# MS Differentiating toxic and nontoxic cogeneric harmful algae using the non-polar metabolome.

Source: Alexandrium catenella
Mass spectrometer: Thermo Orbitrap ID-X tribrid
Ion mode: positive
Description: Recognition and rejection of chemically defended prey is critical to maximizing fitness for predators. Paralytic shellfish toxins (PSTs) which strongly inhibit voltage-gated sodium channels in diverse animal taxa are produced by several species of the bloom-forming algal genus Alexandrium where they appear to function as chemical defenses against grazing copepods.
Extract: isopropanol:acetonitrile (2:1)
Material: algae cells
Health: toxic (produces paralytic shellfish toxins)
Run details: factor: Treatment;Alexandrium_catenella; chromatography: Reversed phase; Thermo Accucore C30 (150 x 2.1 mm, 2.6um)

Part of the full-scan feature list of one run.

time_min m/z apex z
7.57 1739.412 2.0e6 1
7.57 1564.354 1.1e6 1
7.57 1713.397 1.0e6 1
7.57 1563.351 7.2e5 -
7.57 1538.184 6.6e5 1
7.57 545.456 5.0e5 -
7.58 1689.397 2.7e6 1
7.58 1587.350 1.6e6 1
7.58 495.441 1.5e6 1
7.58 173.448 1.3e6 -
7.58 1618.321 1.3e6 1
7.58 846.754 1.0e6 1
7.58 1611.351 8.9e5 1
7.58 595.472 7.5e5 -
7.58 549.488 6.7e5 -
7.58 1571.144 5.5e5 -
7.58 1770.384 5.4e5 -
7.58 1432.061 4.3e5 -
7.59 1668.337 3.2e6 1
7.59 896.770 2.9e6 1
7.59 819.648 2.6e6 -
7.59 1642.322 1.3e6 1
7.59 1694.352 7.0e5 1
7.59 1026.812 5.4e5 -
7.59 856.739 4.7e5 -
7.59 1744.368 4.3e5 1
7.60 828.708 2.1e6 1
7.60 802.692 1.2e6 1
7.60 726.661 1.2e6 -
7.60 882.755 1.0e6 1
7.60 898.749 8.5e5 1
7.60 861.637 7.7e5 1
7.60 882.738 7.3e5 -
7.60 823.682 5.7e5 -
7.61 1458.078 1.0e6 -
7.62 752.677 2.4e6 1
7.62 900.744 1.7e6 1
7.62 938.781 1.1e6 -
7.62 727.665 9.3e5 -
7.62 1721.372 8.4e5 -
7.62 1771.387 6.7e5 -
7.62 822.755 6.6e5 -
7.63 1765.428 2.6e6 1
7.63 1715.412 2.5e6 1
7.63 1791.444 2.5e6 1
7.63 479.392 1.3e6 -
7.63 736.718 1.2e6 1
7.63 1796.400 7.1e5 1
7.63 823.823 6.8e5 -
7.63 1010.817 5.1e5 -
7.64 361.222 4.7e5 -
7.65 1893.491 4.5e6 1
7.65 1054.871 4.0e6 -
7.65 1843.475 2.9e6 1
7.65 1919.506 2.1e6 1
7.65 1024.833 1.5e6 -
7.65 824.826 5.9e5 -
7.65 1848.432 5.4e5 1
7.65 984.802 5.4e5 -
7.66 996.801 4.6e6 1
7.66 1817.460 3.1e6 1
7.66 1867.475 2.9e6 1
7.66 920.771 2.9e6 1
7.66 995.783 2.1e6 -
7.66 999.820 1.3e6 -
7.66 948.801 1.1e6 1
7.66 1899.449 9.3e5 1
7.66 985.805 6.0e5 -
7.66 990.703 4.7e5 -
7.66 897.694 3.7e6 1
7.66 878.723 1.5e6 1
7.66 910.807 1.4e6 1
7.66 1822.415 8.2e5 1
7.66 1433.142 7.8e5 1
7.66 1873.434 7.5e5 1
7.66 1496.093 7.0e5 1
7.66 956.771 5.1e5 -
7.66 873.685 5.1e5 -
7.67 1070.817 3.8e6 1
7.67 1772.396 9.7e5 1
7.67 1365.425 8.9e5 -
7.68 778.692 2.2e6 1
7.68 1742.431 1.6e6 -
7.68 904.739 1.5e6 1
7.68 1525.421 1.4e6 1
7.68 772.649 1.2e6 1
7.68 1569.489 5.7e5 -
7.68 1747.387 5.6e5 1
7.69 821.663 3.5e6 1
7.69 898.786 1.9e6 -
7.69 492.405 1.5e6 1
7.69 1672.368 9.7e5 -
7.69 846.736 7.1e5 -
7.69 1646.352 6.7e5 -
7.69 863.653 5.4e5 -
7.70 1572.124 3.7e6 1
7.70 870.755 3.5e6 1
7.70 854.723 3.3e6 1
7.70 1433.015 2.3e6 1
7.70 1641.397 2.1e6 1
